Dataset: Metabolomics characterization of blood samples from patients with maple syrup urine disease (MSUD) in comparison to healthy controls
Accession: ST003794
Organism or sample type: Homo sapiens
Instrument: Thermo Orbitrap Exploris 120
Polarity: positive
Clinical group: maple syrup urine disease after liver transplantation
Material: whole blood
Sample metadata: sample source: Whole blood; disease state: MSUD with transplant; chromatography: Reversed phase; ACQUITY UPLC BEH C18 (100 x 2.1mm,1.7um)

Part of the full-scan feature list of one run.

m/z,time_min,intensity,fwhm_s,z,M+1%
158.9613,1.54,3.0e6,4,1,4
186.9562,1.55,1.8e6,6,-,-
241.1546,1.56,1.9e7,1,1,28
218.1386,1.56,1.3e8,1,1,11
327.5964,1.56,3.6e7,1,2,28
188.1154,1.56,3.5e7,1,2,17
153.0659,1.56,1.9e7,1,1,7
229.1547,1.56,1.3e7,1,1,12
375.2238,1.56,6.8e6,1,1,17
380.1121,1.56,5.6e6,1,1,11
376.6148,1.56,4.6e6,1,2,31
697.1019,1.56,4.2e6,1,-,-
184.0604,1.56,4.0e6,1,-,-
328.5942,1.56,2.7e6,1,2,34
261.1445,1.56,2.5e6,1,-,-
269.0880,1.56,2.5e6,1,-,-
260.1968,1.56,2.4e6,1,-,-
654.1863,1.56,2.1e6,1,1,27
240.0939,1.56,1.8e6,1,-,-
297.1682,1.56,1.8e6,1,2,20
365.2106,1.56,1.8e6,1,2,37
388.1095,1.56,1.7e6,1,2,26
294.1547,1.56,1.7e6,1,-,-
245.6289,1.56,1.6e6,1,2,21
308.0908,1.56,1.6e6,2,-,-
391.2274,1.56,1.5e6,1,3,48
159.1128,1.56,1.5e6,1,-,-
307.0831,1.57,5.9e7,1,2,26
349.0543,1.57,4.2e7,1,1,11
137.0459,1.57,7.9e6,1,1,4
613.1595,1.57,7.3e6,1,1,19
308.0812,1.57,4.9e6,1,2,22
247.1017,1.57,4.0e6,1,2,19
221.0920,1.57,2.4e6,2,1,14
122.0966,1.57,2.3e6,1,-,-
422.1591,1.57,2.3e6,1,-,-
438.5851,1.57,1.4e6,1,3,44
709.9350,1.57,1.7e7,2,-,-
710.0781,1.57,1.5e7,2,-,-
828.0899,1.57,1.4e7,2,-,-
709.7920,1.57,1.1e7,2,1,9
828.4238,1.57,9.9e6,2,-,-
710.3646,1.57,7.3e6,2,-,-
621.4442,1.57,6.4e6,2,-,-
621.5694,1.57,5.3e6,2,-,-
709.6486,1.57,4.4e6,2,1,32
621.1934,1.57,3.6e6,2,2,91
514.1336,1.57,1.9e6,1,-,-
295.1288,1.57,1.5e6,1,-,-
166.0861,1.57,4.5e8,1,1,10
120.0809,1.57,6.0e7,1,1,8
710.2213,1.57,1.0e7,2,-,-
827.9227,1.57,8.8e6,2,3,151
621.3188,1.57,6.6e6,2,-,-
710.5078,1.57,3.7e6,2,-,-
827.7554,1.57,3.5e6,2,1,84
195.1227,1.57,3.2e6,1,-,-
149.0598,1.57,2.9e6,1,-,-
621.0684,1.57,2.0e6,2,-,-
131.0493,1.57,1.8e6,2,-,-
217.1047,1.57,1.7e6,2,-,-
712.3628,1.57,1.6e6,1,-,-
167.0835,1.57,1.6e6,1,-,-
220.1179,1.58,1.4e7,1,1,10
279.6861,1.58,1.2e7,1,2,36
209.0921,1.58,5.8e6,1,1,11
192.0655,1.58,1.5e6,1,-,-
298.0968,1.58,1.5e6,1,-,-
445.1388,1.58,1.3e7,2,1,18
173.1284,1.58,8.9e6,2,1,8
242.0999,1.58,2.0e6,1,-,-
233.1496,1.58,1.5e6,2,-,-
239.1489,1.59,2.2e6,1,-,-
185.1285,1.59,1.5e6,1,-,-
232.1543,1.59,3.2e6,2,-,-
420.1435,1.59,1.5e6,2,-,-
205.0971,1.60,1.0e8,1,1,13
188.0705,1.60,8.6e7,1,1,12
181.0720,1.60,5.4e6,2,1,8
231.1703,1.60,2.7e6,2,-,-
261.1445,1.60,2.5e6,2,-,-
159.0917,1.60,1.5e6,1,-,-
780.0658,1.60,2.1e6,2,-,-
779.5195,1.61,1.7e7,2,-,-
857.3707,1.61,1.3e7,1,-,-
714.5603,1.61,1.3e7,2,3,89
857.4710,1.61,1.3e7,1,-,-
857.5712,1.61,1.1e7,1,-,-
952.5224,1.61,6.7e6,2,-,-
857.1707,1.61,6.6e6,2,2,122
857.7714,1.61,5.2e6,1,-,-
952.8563,1.61,5.2e6,1,-,-
779.2464,1.61,4.6e6,1,-,-
779.9747,1.61,4.4e6,2,-,-
659.5945,1.61,4.1e6,2,-,-
952.2996,1.61,3.8e6,1,3,211
857.8713,1.61,3.1e6,1,-,-
660.1335,1.61,2.9e6,2,-,-
857.9720,1.61,1.9e6,2,-,-
612.8381,1.61,1.4e6,1,-,-
714.7269,1.61,2.0e7,2,-,-
714.6437,1.61,2.0e7,2,-,-
779.6106,1.61,1.7e7,2,-,-
247.1441,1.61,1.6e7,1,1,14
779.4286,1.61,1.6e7,2,-,-
779.7016,1.61,1.4e7,2,-,-
779.7926,1.61,1.3e7,2,-,-
659.8254,1.61,1.2e7,2,-,-
779.3376,1.61,1.0e7,1,-,-
857.2707,1.61,1.0e7,2,-,-
659.7484,1.61,1.0e7,2,-,-
714.4769,1.61,1.0e7,2,3,166
714.9770,1.61,9.7e6,2,-,-
659.9794,1.61,8.0e6,1,-,-
659.6715,1.61,7.7e6,2,-,-
659.9024,1.61,7.3e6,2,-,-
779.8836,1.61,7.0e6,2,-,-
952.4109,1.61,6.1e6,2,3,113
715.0607,1.61,5.1e6,2,-,-
660.0566,1.61,4.5e6,2,-,-
714.3933,1.61,4.4e6,2,-,-
857.0696,1.61,2.2e6,2,1,40
413.1538,1.61,2.2e6,2,2,36
659.5174,1.61,1.8e6,2,-,-
779.1554,1.61,1.8e6,1,1,76
952.1886,1.61,1.7e6,2,1,60
279.6332,1.62,1.8e6,2,2,25
694.8543,1.62,1.6e6,2,2,44
694.9794,1.62,2.2e6,2,-,-
99.5124,1.64,1.5e6,24,-,-
188.0706,1.64,4.7e6,1,1,12
195.0877,1.65,5.5e6,2,1,8
293.0980,1.66,3.5e6,5,1,10
361.1394,1.66,3.4e6,3,1,21
434.1955,1.66,3.2e6,2,1,18
462.1906,1.66,3.0e6,2,1,19
236.1677,1.66,2.0e6,2,-,-
469.1235,1.66,3.1e6,2,2,54
286.2013,1.66,2.0e6,2,1,17
212.0917,1.67,1.8e6,3,-,-
186.1125,1.67,2.2e6,3,1,9
111.0205,1.68,3.7e6,3,-,-
299.1489,1.68,2.6e6,3,1,19
321.1309,1.68,2.1e6,3,1,14
165.0758,1.68,1.4e6,3,-,-
403.2326,1.71,1.9e6,14,1,22
315.1340,1.76,2.6e6,6,1,20
616.1771,1.76,2.7e6,3,1,39
110.0202,1.79,7.5e6,4,-,-
372.3108,1.80,1.5e6,3,1,21
424.3422,1.82,1.3e7,3,1,27
427.2667,1.83,1.5e6,7,1,22
110.0202,1.83,1.3e7,2,-,-
228.1958,1.84,2.5e6,4,-,-
111.0204,1.85,6.4e6,21,-,-
113.9639,1.85,1.9e6,18,-,-
110.0202,1.86,1.8e7,2,-,-
400.3422,1.86,1.1e7,3,1,25
426.3578,1.87,2.4e7,3,1,28
98.5122,1.87,1.0e7,6,-,-
89.5069,1.87,4.5e6,5,-,-
331.2479,1.88,2.1e6,7,1,21
163.1118,1.88,1.8e6,4,1,11
353.2299,1.88,1.5e6,4,1,20
428.3734,1.89,8.7e6,3,1,28
158.1540,1.91,4.0e6,4,1,10
89.5069,1.92,4.4e6,3,-,-
460.2695,1.93,2.2e7,6,1,30
110.0202,1.93,1.8e7,5,1,1
98.5122,1.93,1.0e7,4,-,-
432.2383,1.93,8.8e6,5,1,26
453.1676,1.93,8.5e6,6,-,-
387.1932,1.93,4.4e6,4,1,20
415.2116,1.94,1.1e7,6,1,28
548.3175,1.94,1.8e6,7,2,62
432.2504,1.95,2.4e6,5,1,27
437.1936,1.97,3.6e6,6,1,26
454.1710,1.97,2.1e6,6,-,-
473.2647,1.97,1.9e6,6,1,30
524.3713,1.98,1.5e6,16,-,-
380.2561,2.00,2.1e6,4,1,18
195.1016,2.01,1.8e6,4,1,11
89.5069,2.02,4.7e6,4,-,-
98.5122,2.02,1.0e7,5,-,-
369.3516,2.02,3.0e6,9,-,-
141.9587,2.02,2.1e6,16,-,-
102.1280,2.03,3.7e6,7,-,-
110.5219,2.03,1.8e6,18,-,-
110.0202,2.04,2.0e7,3,-,-
89.5069,2.04,5.0e6,5,-,-
112.0181,2.04,2.7e6,27,-,-
74.0965,2.04,5.7e6,6,-,-
154.9903,2.05,3.6e6,19,1,5
182.9851,2.05,6.4e6,14,-,-
74.0965,2.06,6.1e6,1,-,-
502.2931,2.06,3.1e6,4,1,28
544.3401,2.06,2.0e6,4,1,29
110.0202,2.06,1.9e7,5,1,0
98.5122,2.07,1.0e7,6,-,-
124.0871,2.07,2.8e6,9,-,-
520.3400,2.08,6.9e6,4,1,28
184.9855,2.09,2.4e6,13,-,-
306.2639,2.10,1.5e6,4,1,16
102.1279,2.11,5.2e6,2,-,-
74.0965,2.11,6.2e6,1,-,-
74.0965,2.12,6.5e6,1,-,-
399.2507,2.12,3.7e6,4,1,18
444.3086,2.12,1.5e6,3,1,23
102.1279,2.13,5.3e6,1,-,-
102.1280,2.14,5.3e6,2,-,-
124.0871,2.16,3.0e6,3,-,-
102.1279,2.21,5.9e6,4,-,-
74.0965,2.22,7.2e6,3,-,-
124.0871,2.22,2.9e6,3,-,-
80.0496,2.23,2.8e6,7,-,-
101.0712,2.23,1.9e6,16,-,-
124.0871,2.25,3.0e6,2,-,-
74.0965,2.25,7.3e6,4,-,-
682.3636,2.25,3.8e6,3,1,36
654.3325,2.25,2.3e6,3,1,35
175.0341,2.25,1.9e6,11,-,-
496.3400,2.27,6.6e6,13,1,27
102.1279,2.31,6.7e6,6,-,-
80.0496,2.31,3.2e6,6,-,-
110.0202,2.32,5.7e6,3,-,-
98.5122,2.32,2.5e6,2,-,-
182.9851,2.33,3.3e6,5,1,5
111.0204,2.34,1.9e6,3,-,-
110.0202,2.34,5.3e6,1,-,-
512.4159,2.34,5.0e6,5,1,28
556.4422,2.34,3.2e6,5,1,31
600.4686,2.34,1.9e6,5,-,-
74.0965,2.35,7.7e6,1,-,-
468.3896,2.35,4.6e6,5,1,26
424.3633,2.35,3.3e6,5,1,24
102.1279,2.35,7.3e6,1,-,-
144.9822,2.35,5.2e6,35,1,4
380.3371,2.35,2.2e6,5,1,22
110.0202,2.36,4.8e6,2,-,-
102.1279,2.36,7.3e6,3,-,-
124.0871,2.37,3.4e6,7,-,-
782.5700,2.39,5.0e6,37,1,48
80.0496,2.40,3.5e6,5,-,-
130.1592,2.43,1.8e6,52,-,-
377.2291,2.43,1.5e6,4,1,17
102.1279,2.43,7.6e6,2,-,-
101.0712,2.43,1.9e6,12,-,-
124.0871,2.44,3.4e6,5,-,-
570.4578,2.45,2.1e6,5,1,34
526.4316,2.46,3.6e6,5,1,29
74.0965,2.46,7.9e6,2,-,-
482.4053,2.46,6.0e6,5,1,27
81.0448,2.46,3.8e6,27,-,-
438.3790,2.47,7.0e6,5,1,25
394.3527,2.47,4.4e6,5,1,22
443.3344,2.47,1.9e6,5,1,24
88.1123,2.47,1.7e6,15,-,-
378.3578,2.47,1.6e6,6,-,-
74.0965,2.48,8.4e6,2,-,-
422.3841,2.48,1.6e6,5,1,24
350.3265,2.48,1.5e6,6,1,21
256.2635,2.48,3.9e6,5,1,17
80.0496,2.51,3.7e6,1,-,-
124.0871,2.52,3.5e6,5,-,-
202.0777,2.52,1.8e6,53,-,-
74.0965,2.52,8.9e6,2,-,-
758.5697,2.52,1.5e7,49,1,47
784.5857,2.52,2.8e6,58,1,46
810.6016,2.52,1.4e6,28,1,52
80.0496,2.53,3.8e6,3,-,-
74.0965,2.54,7.8e6,1,-,-
101.0712,2.56,1.7e6,4,-,-
102.1279,2.56,7.0e6,2,-,-
74.0965,2.57,8.1e6,2,-,-
81.0448,2.58,3.6e6,4,-,-
88.1123,2.59,1.5e6,2,-,-
80.0496,2.61,3.8e6,1,-,-
144.9822,2.61,3.2e6,10,-,-
408.3684,2.61,2.3e6,6,1,25
452.3947,2.61,1.8e6,6,1,25
81.0449,2.61,3.5e6,2,-,-
101.0712,2.61,1.7e6,11,-,-
88.1123,2.61,1.6e6,3,-,-
102.1280,2.62,7.0e6,1,-,-
80.0496,2.62,3.8e6,2,-,-
102.1279,2.64,7.6e6,6,-,-
74.0965,2.65,8.5e6,2,-,-
102.1279,2.65,7.5e6,3,-,-
74.0965,2.67,9.1e6,2,-,-
81.0448,2.67,3.7e6,2,1,3
83.0605,2.68,1.5e6,1,-,-
124.0872,2.68,3.3e6,1,-,-
74.0965,2.69,9.0e6,1,-,-
81.0449,2.73,3.6e6,2,-,-
74.0965,2.73,9.3e6,4,-,-
80.0496,2.73,3.7e6,3,-,-
81.0449,2.77,3.4e6,2,-,-
80.0496,2.78,3.5e6,2,-,-
144.9822,2.78,3.0e6,1,-,-
88.1123,2.78,1.6e6,8,-,-
284.2948,2.78,1.5e6,6,1,19
74.0965,2.79,9.6e6,1,-,-
102.1279,2.79,8.2e6,6,-,-
74.0965,2.81,9.5e6,3,-,-
102.1279,2.82,8.5e6,2,-,-
81.0449,2.83,3.4e6,2,-,-
74.0965,2.83,9.4e6,1,-,-
88.1123,2.83,1.9e6,9,-,-
144.9822,2.84,2.9e6,5,-,-
74.0965,2.85,1.0e7,2,-,-
81.0448,2.85,3.7e6,3,-,-
202.0777,2.85,1.8e6,25,-,-
124.0871,2.86,3.4e6,1,-,-
80.0496,2.87,3.3e6,4,-,-
102.1279,2.88,8.4e6,5,-,-
81.0449,2.90,3.5e6,2,-,-
102.1279,2.91,8.8e6,6,-,-
130.1591,2.91,1.8e6,5,1,10
74.0965,2.92,1.0e7,1,-,-
81.0448,2.92,3.6e6,2,-,-
74.0965,2.93,9.5e6,1,-,-
74.0965,2.94,9.6e6,1,-,-
80.0496,2.95,2.7e6,1,-,-
124.0871,2.97,3.7e6,2,-,-
74.0965,2.97,1.0e7,3,-,-
81.0449,2.97,3.4e6,3,-,-
144.9822,2.97,3.0e6,2,-,-
102.1279,3.00,8.0e6,1,-,-
81.0449,3.00,3.5e6,2,-,-
124.0871,3.01,3.5e6,2,-,-
81.0448,3.02,4.0e6,2,-,-
101.0712,3.02,1.5e6,5,-,-
80.0496,3.02,2.9e6,2,-,-
124.0871,3.03,3.8e6,2,-,-
74.0965,3.04,1.0e7,3,-,-
102.1279,3.04,8.6e6,6,-,-
88.1123,3.05,1.7e6,4,-,-
101.0712,3.06,1.5e6,2,-,-
74.0965,3.06,1.1e7,1,-,-
124.0872,3.06,3.6e6,1,-,-
81.0449,3.07,3.7e6,2,-,-
144.9822,3.07,3.3e6,5,-,-
81.0448,3.07,3.5e6,1,-,-
74.0965,3.08,1.0e7,1,-,-
101.0712,3.08,1.5e6,1,-,-
74.0965,3.09,1.0e7,1,-,-
80.0496,3.09,2.7e6,1,-,-
144.9822,3.09,3.4e6,6,-,-
80.0496,3.10,2.7e6,1,-,-
102.1280,3.11,8.0e6,2,-,-
74.0965,3.12,1.0e7,2,-,-
81.0449,3.13,3.5e6,2,-,-
74.0965,3.14,1.1e7,3,-,-
124.0871,3.14,3.6e6,3,-,-
338.3418,3.14,7.1e6,6,1,24
81.0449,3.15,3.6e6,1,-,-
202.0777,3.15,1.9e6,14,-,-
74.0965,3.15,1.1e7,1,-,-
101.0712,3.15,1.7e6,9,-,-
124.0871,3.16,4.0e6,3,-,-
81.0449,3.17,3.7e6,2,-,-
102.1280,3.17,8.2e6,1,-,-
81.0449,3.19,3.8e6,4,-,-
124.0872,3.19,3.4e6,2,-,-
102.1280,3.19,7.7e6,1,-,-
102.1279,3.20,8.2e6,1,-,-
80.0496,3.20,2.8e6,5,-,-
74.0965,3.21,1.1e7,4,-,-
144.9822,3.23,3.2e6,3,-,-
74.0965,3.24,1.0e7,1,-,-
81.0449,3.24,3.4e6,2,-,-
102.1279,3.24,8.5e6,1,-,-
144.9822,3.24,3.0e6,2,-,-
74.0965,3.25,1.1e7,1,-,-
74.0965,3.26,1.0e7,2,-,-
88.1123,3.26,1.7e6,13,-,-
202.0777,3.28,1.9e6,17,-,-
144.9822,3.29,2.8e6,5,-,-
102.1280,3.29,8.5e6,1,-,-
101.0712,3.29,1.6e6,2,-,-
88.1123,3.30,1.8e6,1,-,-
74.0965,3.33,1.3e7,3,-,-
102.1279,3.33,1.0e7,2,-,-
124.0871,3.33,4.4e6,4,-,-
101.0712,3.33,2.0e6,1,-,-
88.1123,3.33,1.8e6,2,-,-
74.0965,3.33,1.2e7,1,-,-
102.1280,3.33,9.8e6,1,-,-
81.0449,3.34,3.9e6,3,-,-
74.0965,3.35,1.5e7,1,-,-
88.1123,3.35,2.0e6,1,-,-
74.0965,3.35,1.7e7,1,-,-
74.0965,3.36,1.9e7,1,-,-
81.0448,3.36,2.9e6,1,-,-
124.0871,3.36,4.2e6,1,-,-
81.0449,3.36,3.2e6,4,-,-
74.0965,3.37,1.8e7,1,1,3
74.0965,3.37,1.9e7,1,1,3
74.0965,3.38,1.9e7,3,1,3
102.1279,3.38,1.3e7,1,1,7
